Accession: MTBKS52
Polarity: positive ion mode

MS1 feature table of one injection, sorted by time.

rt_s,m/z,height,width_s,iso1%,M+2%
7,186.953,2.3e1,4,-,-
8,128.952,3.7e1,6,-,-
10,113.970,5.3e1,2,-,-
12,142.963,1.4e1,6,-,-
13,112.960,1.3e1,8,-,-
14,258.878,1.4e1,8,-,-
14,158.005,1.9e1,6,-,-
17,186.949,2.8e1,4,-,-
18,117.938,2.4e1,10,-,-
18,158.000,2.1e1,8,-,-
19,128.952,3.0e1,7,-,-
19,139.961,1.2e1,10,-,-
20,145.935,3.3e1,6,-,-
20,130.013,1.3e1,4,-,-
21,112.966,1.2e1,5,-,-
24,102.017,1.2e1,11,-,-
24,158.959,7.0e1,5,-,-
25,117.937,2.0e1,4,-,-
30,113.967,5.7e1,18,-,-
32,128.955,3.7e1,14,-,-
36,143.962,2.2e1,4,-,-
36,117.939,2.1e1,5,-,-
37,158.960,5.9e1,6,-,-
39,142.957,1.3e1,2,-,-
41,146.166,3.3e1,4,-,-
42,525.864,6.5e1,4,-,-
42,869.741,5.0e1,4,88,-
42,443.852,4.3e1,4,-,-
42,117.949,3.1e1,3,-,-
42,130.019,3.0e1,3,-,-
42,153.035,2.3e1,4,-,-
42,356.913,2.1e1,3,-,-
42,151.947,2.1e1,5,-,-
42,1056.697,1.4e1,3,-,-
43,555.817,6.5e1,4,-,-
43,610.836,5.4e1,4,-,-
43,327.877,5.1e1,3,-,-
43,785.751,5.1e1,3,-,-
43,451.875,4.7e1,4,-,-
43,452.866,4.6e1,3,-,-
43,784.754,4.6e1,2,-,-
43,301.885,4.6e1,3,-,-
43,110.319,4.5e1,3,-,-
43,529.819,4.5e1,3,-,-
43,584.844,4.4e1,4,-,-
43,582.852,4.2e1,3,-,-
43,271.939,4.0e1,3,-,-
43,123.043,3.8e1,4,-,-
43,728.780,3.5e1,4,-,-
43,110.683,3.4e1,2,-,-
43,330.831,2.9e1,3,-,-
43,110.265,2.7e1,3,-,-
43,469.885,2.6e1,3,-,-
43,685.766,2.0e1,4,-,-
43,700.731,7.8e1,3,-,-
43,496.872,6.9e1,4,-,-
43,215.909,6.6e1,4,-,-
43,300.888,5.6e1,4,-,-
43,614.828,5.6e1,3,-,-
43,446.801,3.8e1,4,-,-
43,265.923,2.9e1,4,-,-
43,152.038,2.7e1,3,-,-
43,354.916,1.9e1,2,-,-
44,441.850,7.1e1,5,-,-
44,481.819,5.3e1,3,-,-
44,285.885,3.7e1,3,-,-
44,105.010,3.5e1,5,-,-
44,871.729,3.2e1,4,-,-
44,297.930,2.8e1,4,-,-
44,149.955,2.5e1,4,-,-
44,683.766,2.4e1,4,-,-
44,100.029,5.0e1,4,-,-
47,426.795,7.8e1,3,-,-
48,1074.357,6.2e1,3,-,-
50,305.120,5.9e1,3,-,-
51,446.731,7.8e1,2,-,-
51,120.069,5.9e1,7,-,-
51,223.972,3.6e1,3,-,-
51,680.618,2.3e1,3,-,-
51,134.048,4.8e1,3,-,-
51,322.956,3.1e1,4,-,-
52,252.963,7.7e1,3,-,-
52,203.047,6.8e1,4,-,-
53,304.139,2.1e1,4,-,-
55,427.071,7.2e1,3,-,-
55,514.094,7.6e1,5,-,-
55,1749.864,7.4e1,2,-,-
55,448.136,4.3e1,3,-,-
55,106.053,2.1e1,5,-,-
56,462.152,6.4e1,2,-,-
56,204.081,4.4e1,4,-,-
56,115.043,4.1e1,4,-,-
56,461.173,6.6e1,4,-,-
56,152.057,6.5e1,2,-,-
56,134.049,4.9e1,5,-,-
56,189.036,3.0e1,4,-,-
57,264.011,6.6e1,10,-,-
57,775.062,2.5e1,4,-,-
57,229.149,6.8e1,2,-,-
57,805.110,4.8e1,4,-,-
57,499.081,4.4e1,5,-,-
57,837.061,3.8e1,7,-,-
57,354.085,3.0e1,4,-,-
57,278.026,2.9e1,3,-,-
59,169.011,7.1e1,3,-,-
59,585.066,5.2e1,3,-,-
59,174.888,3.4e1,3,-,-
59,143.034,2.7e1,6,-,-
59,125.026,1.9e1,4,-,-
59,243.988,7.5e1,4,-,-
59,518.963,3.8e1,7,-,-
59,307.061,2.0e1,2,-,-
60,222.933,3.2e1,4,-,-
60,212.840,2.3e1,7,-,-
60,776.028,1.8e1,4,-,-
61,175.114,1.9e1,4,-,-
61,219.021,2.1e1,8,-,-
61,874.013,1.9e1,5,-,-
62,463.023,2.0e1,4,-,-
62,275.982,3.5e1,9,-,-
62,123.050,2.9e1,16,-,-
62,499.065,2.6e1,6,-,-
62,210.933,1.8e1,6,-,-
62,116.075,1.6e1,4,-,-
62,836.050,1.5e1,5,-,-
62,777.058,1.3e1,4,-,-
63,494.986,3.2e1,13,-,-
63,475.138,1.7e1,3,-,-
63,127.042,3.2e1,4,-,-
63,476.130,2.2e1,3,-,-
64,396.012,3.8e1,4,-,-
66,322.953,2.1e1,3,-,-
67,543.090,2.1e1,3,-,-
67,205.950,2.0e1,6,-,-
67,113.968,1.4e1,7,-,-
68,165.056,2.0e1,4,-,-
68,367.986,1.4e1,4,-,-
68,265.007,3.4e1,7,-,-
68,276.108,1.9e1,3,-,-
69,133.062,3.1e1,12,-,-
69,134.045,1.8e1,7,-,-
71,189.037,2.0e1,7,-,-
72,157.011,3.2e1,7,-,-
72,265.011,2.4e1,4,-,-
72,115.041,1.6e1,4,-,-
73,383.055,6.1e1,7,-,-
73,543.090,4.4e1,6,-,-
73,148.057,4.2e1,6,-,-
73,141.021,2.5e1,5,-,-
74,365.089,6.4e1,9,-,-
74,325.025,5.5e1,2,-,-
74,141.960,3.2e1,5,-,-
74,113.966,1.8e1,3,-,-
75,147.079,3.1e1,6,-,-
75,145.050,1.3e1,6,-,-
75,133.035,1.2e1,3,-,-
76,148.061,5.0e1,4,-,-
76,589.014,2.9e1,4,-,-
77,175.022,1.2e1,6,-,-
78,514.094,3.1e1,3,-,-
78,128.955,1.7e1,7,-,-
79,115.043,2.9e1,6,-,-
79,589.035,1.9e1,4,-,-
80,136.064,5.0e1,3,-,-
80,112.054,3.2e1,3,-,-
80,143.037,2.0e1,3,-,-
80,101.028,1.9e1,4,-,-
80,242.553,1.8e1,3,-,-
80,405.952,1.5e1,4,-,-
81,124.041,3.8e1,4,-,-
81,408.999,1.5e1,4,-,-
81,452.971,1.4e1,5,-,-
81,186.005,1.4e1,4,-,-
81,439.996,1.2e1,3,-,-
81,215.012,1.7e1,3,-,-
82,189.037,2.9e1,10,-,-
82,230.981,2.9e1,8,-,-
82,111.013,2.3e1,5,-,-
83,148.061,3.3e1,5,-,-
83,165.050,3.7e1,7,-,-
83,115.039,1.8e1,5,-,-
83,365.079,1.7e1,6,-,-
84,141.962,3.5e1,4,-,-
86,104.058,4.7e1,5,-,-
87,308.069,2.2e1,4,-,-
88,104.113,3.7e1,2,-,-
88,484.974,1.4e1,8,-,-
88,130.053,3.3e1,4,-,-
88,118.088,1.9e1,5,-,-
88,454.974,1.3e1,4,-,-
89,462.948,7.6e1,3,-,-
89,148.060,4.5e1,4,-,-
89,443.928,1.3e1,5,-,-
90,452.960,3.4e1,7,-,-
90,187.018,2.3e1,3,-,-
90,420.984,5.7e1,4,-,-
90,335.928,2.4e1,4,-,-
90,231.087,1.2e1,6,-,-
91,111.011,7.7e1,5,-,-
91,394.954,5.2e1,4,-,-
